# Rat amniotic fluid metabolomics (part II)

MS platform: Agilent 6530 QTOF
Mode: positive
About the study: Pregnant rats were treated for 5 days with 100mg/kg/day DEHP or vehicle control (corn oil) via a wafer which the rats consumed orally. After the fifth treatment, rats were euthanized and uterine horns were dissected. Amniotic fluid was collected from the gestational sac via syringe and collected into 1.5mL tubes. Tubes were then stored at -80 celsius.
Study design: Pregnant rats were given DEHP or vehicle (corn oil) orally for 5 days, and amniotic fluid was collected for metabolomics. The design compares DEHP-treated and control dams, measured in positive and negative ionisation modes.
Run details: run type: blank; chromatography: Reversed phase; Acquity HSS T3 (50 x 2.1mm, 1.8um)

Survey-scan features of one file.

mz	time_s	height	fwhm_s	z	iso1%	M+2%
949.629	1336	1.5e4	3	1	53	19
772.469	1337	1.6e4	6	-	-	-
989.622	1337	5.5e3	4	2	107	-
971.609	1337	4.8e3	3	1	64	-
775.987	1337	1.7e4	4	2	80	-
494.291	1337	8.6e3	3	2	57	-
476.277	1337	5.2e3	4	-	-	-
741.955	1337	4.3e3	3	2	92	-
975.644	1337	3.9e3	3	1	52	-
297.148	1338	2.1e4	5	2	31	-
526.303	1338	1.8e4	4	-	-	-
599.440	1338	1.6e4	4	1	39	-
275.635	1338	1.5e4	5	2	34	-
277.633	1338	1.1e4	4	2	33	-
480.315	1338	9.5e3	4	-	-	-
796.973	1338	9.3e3	3	2	80	-
298.146	1338	9.2e3	4	-	-	-
269.645	1338	8.4e3	5	2	30	-
549.808	1338	5.2e3	3	1	52	-
790.991	1338	4.6e3	3	2	94	-
246.623	1338	3.8e3	4	-	-	-
795.971	1338	3.5e3	3	2	83	-
767.474	1338	3.5e3	3	1	48	57
798.474	1338	3.3e3	2	1	67	77
580.294	1338	2.3e4	5	1	33	15
504.314	1338	1.5e4	4	-	-	-
301.642	1338	8.3e3	4	-	-	-
565.327	1338	7.9e3	5	2	56	-
812.990	1338	6.8e3	3	2	91	-
800.988	1338	5.8e3	4	2	99	-
598.268	1338	5.2e3	5	-	-	-
300.641	1338	4.6e3	4	-	-	-
791.979	1338	4.1e3	3	-	-	-
521.635	1338	3.7e3	3	3	97	-
527.810	1338	3.4e3	6	-	-	-
434.772	1339	2.1e4	3	2	56	-
104.107	1339	2.1e4	11	1	7	-
521.328	1339	9.7e3	5	-	-	-
512.355	1339	9.0e3	3	-	-	-
393.751	1339	8.3e3	3	2	53	-
341.265	1339	8.3e3	2	-	-	-
538.311	1339	5.3e3	6	-	-	-
509.340	1339	5.1e3	3	-	-	-
982.668	1339	4.9e3	5	1	61	-
459.780	1339	4.9e3	2	2	68	-
536.308	1339	4.4e3	3	2	56	-
356.527	1339	4.2e3	3	3	81	-
271.636	1339	4.2e3	3	-	-	-
508.825	1339	3.9e3	4	-	-	-
259.651	1339	3.6e3	3	-	-	-
594.376	1339	1.5e4	3	1	38	-
505.338	1339	1.5e4	3	-	-	-
648.386	1339	1.1e4	3	-	-	-
285.222	1339	1.1e4	3	1	25	-
178.102	1339	9.0e3	2	2	31	-
355.282	1339	5.1e3	4	-	-	-
309.626	1339	5.0e3	5	-	-	-
586.309	1339	4.8e3	4	1	49	-
984.679	1339	4.5e3	5	1	55	-
450.783	1339	3.9e3	2	-	-	-
299.257	1339	3.7e3	4	-	-	-
336.323	1339	3.6e3	3	-	-	-
433.781	1339	3.4e3	3	-	-	-
385.292	1340	1.7e4	3	1	24	-
321.241	1340	8.3e3	3	-	-	-
399.307	1340	7.2e3	4	1	26	-
376.318	1340	7.0e3	2	-	-	-
389.268	1340	6.9e3	3	-	-	-
513.352	1340	6.0e3	3	-	-	-
503.315	1340	5.7e3	5	-	-	-
279.645	1340	4.9e3	5	-	-	-
500.825	1340	4.6e3	4	2	89	-
316.667	1340	4.3e3	3	-	-	-
499.818	1340	4.3e3	4	-	-	-
461.321	1340	3.7e3	4	-	-	-
487.343	1340	2.3e4	3	1	31	-
141.959	1340	2.0e4	5	-	-	-
99.969	1340	1.7e4	5	-	-	-
304.655	1340	1.7e4	3	2	38	-
489.354	1340	1.6e4	3	1	25	24
186.981	1340	1.5e4	6	1	12	16
167.013	1340	1.4e4	4	-	-	-
309.238	1340	1.0e4	3	-	-	-
531.357	1340	8.9e3	4	-	-	-
305.244	1340	8.4e3	3	-	-	-
116.986	1340	7.9e3	4	-	-	-
335.256	1340	5.9e3	3	-	-	-
443.332	1340	5.6e3	6	-	-	-
129.978	1340	5.5e3	4	-	-	-
575.385	1340	5.2e3	3	-	-	-
291.164	1340	5.1e3	3	-	-	-
431.291	1340	4.9e3	2	-	-	-
413.268	1340	4.9e3	4	-	-	-
283.635	1340	4.8e3	3	-	-	-
463.330	1340	4.7e3	3	-	-	-
576.291	1340	4.4e3	4	-	-	-
280.262	1340	3.8e3	3	-	-	-
311.254	1340	3.7e3	3	-	-	-
110.009	1340	3.5e3	5	-	-	-
429.317	1341	2.1e4	3	1	29	-
327.232	1341	1.6e4	3	-	-	-
506.356	1341	1.1e4	3	-	-	-
449.356	1341	6.2e3	4	-	-	-
182.983	1341	5.3e3	5	-	-	-
365.262	1341	4.8e3	3	-	-	-
433.298	1341	4.3e3	4	-	-	-
447.782	1341	4.0e3	5	-	-	-
514.342	1341	3.6e3	3	-	-	-
473.345	1341	1.7e4	3	-	-	-
537.311	1341	8.5e3	6	2	60	-
539.310	1341	7.6e3	6	2	56	-
572.365	1341	7.2e3	4	-	-	-
443.765	1341	6.0e3	5	-	-	-
578.281	1341	4.7e3	3	-	-	-
512.827	1341	4.6e3	9	-	-	-
322.632	1341	4.5e3	3	-	-	-
583.302	1341	3.9e3	3	2	62	-
288.642	1342	2.4e4	6	-	-	-
788.994	1342	1.9e4	4	2	88	-
553.326	1342	1.2e4	8	2	52	-
517.370	1342	1.1e4	4	-	-	-
607.314	1342	8.9e3	7	1	28	-
547.650	1342	6.8e3	5	3	89	-
272.666	1342	6.6e3	6	2	44	-
813.997	1342	5.1e3	3	2	91	-
282.157	1342	5.0e3	7	-	-	-
792.489	1342	4.1e3	8	-	-	-
240.100	1342	3.5e3	9	-	-	-
625.455	1342	1.9e4	5	1	35	-
805.006	1342	1.6e4	4	2	83	-
533.840	1342	4.0e3	3	-	-	-
549.318	1343	1.9e4	3	2	51	-
810.988	1343	1.8e4	3	2	80	-
561.387	1343	1.1e4	4	1	38	-
809.988	1343	9.1e3	4	2	87	-
548.816	1343	6.2e3	3	-	-	-
552.319	1343	2.1e4	6	2	60	-
780.982	1343	1.7e4	5	2	90	-
605.424	1343	8.7e3	3	-	-	-
289.145	1343	8.3e3	6	-	-	-
835.994	1343	5.9e3	4	2	87	-
504.339	1343	5.3e3	3	-	-	-
606.310	1344	2.6e4	7	-	-	-
502.293	1344	2.2e4	3	-	-	-
290.640	1344	2.0e4	6	2	37	-
521.319	1344	9.1e3	3	-	-	-
649.451	1344	6.9e3	4	1	42	-
791.985	1344	4.3e3	6	1	57	-
562.310	1344	4.0e3	3	-	-	-
259.633	1344	2.0e4	3	2	27	-
560.312	1344	1.1e4	6	-	-	-
282.651	1344	1.0e4	8	2	30	-
373.871	1344	5.9e3	5	-	-	-
693.477	1344	5.8e3	2	1	46	-
288.142	1344	5.6e3	4	-	-	-
737.498	1344	4.3e3	3	1	44	-
617.280	1344	4.3e3	6	-	-	-
583.307	1344	4.2e3	3	-	-	-
536.459	1344	3.8e3	2	-	-	-
624.285	1344	3.7e3	7	1	41	-
796.000	1345	1.4e4	3	2	91	-
548.358	1345	9.8e3	2	-	-	-
280.263	1345	4.3e3	8	-	-	-
446.791	1345	3.7e3	5	1	40	-
429.779	1345	3.4e3	4	-	-	-
547.343	1345	8.3e3	6	-	-	-
416.771	1345	8.0e3	3	2	67	-
806.486	1345	5.7e3	4	1	55	52
570.335	1345	5.6e3	5	-	-	-
476.799	1345	4.3e3	6	-	-	-
394.758	1346	1.9e4	3	2	46	-
413.731	1346	9.2e3	2	-	-	-
790.501	1346	5.7e3	5	-	-	-
612.325	1346	5.7e3	8	1	35	-
622.406	1346	4.4e3	3	-	-	-
794.502	1346	4.2e3	7	1	69	-
782.501	1346	4.2e3	5	-	-	-
666.422	1346	3.7e3	5	-	-	-
788.507	1346	2.1e4	3	-	-	-
326.164	1346	1.6e4	3	-	-	-
365.190	1346	1.4e4	4	-	-	-
154.598	1346	9.9e3	4	-	-	-
674.412	1346	7.2e3	3	1	49	-
273.177	1346	5.2e3	3	-	-	-
521.825	1346	5.0e3	6	-	-	-
431.272	1346	4.3e3	2	-	-	-
774.986	1346	3.9e3	5	2	124	-
768.486	1346	3.8e3	4	2	54	-
653.407	1346	3.6e3	3	-	-	-
300.286	1346	3.3e3	3	-	-	-
495.370	1347	2.0e4	3	-	-	-
373.752	1347	1.5e4	2	-	-	-
499.309	1347	1.5e4	2	2	57	-
268.161	1347	1.2e4	3	-	-	-
313.169	1347	1.2e4	3	-	-	-
324.162	1347	1.1e4	3	-	-	-
566.332	1347	8.5e3	3	2	55	-
746.496	1347	7.0e3	2	-	-	-
517.356	1347	6.5e3	2	-	-	-
564.304	1347	6.0e3	3	-	-	-
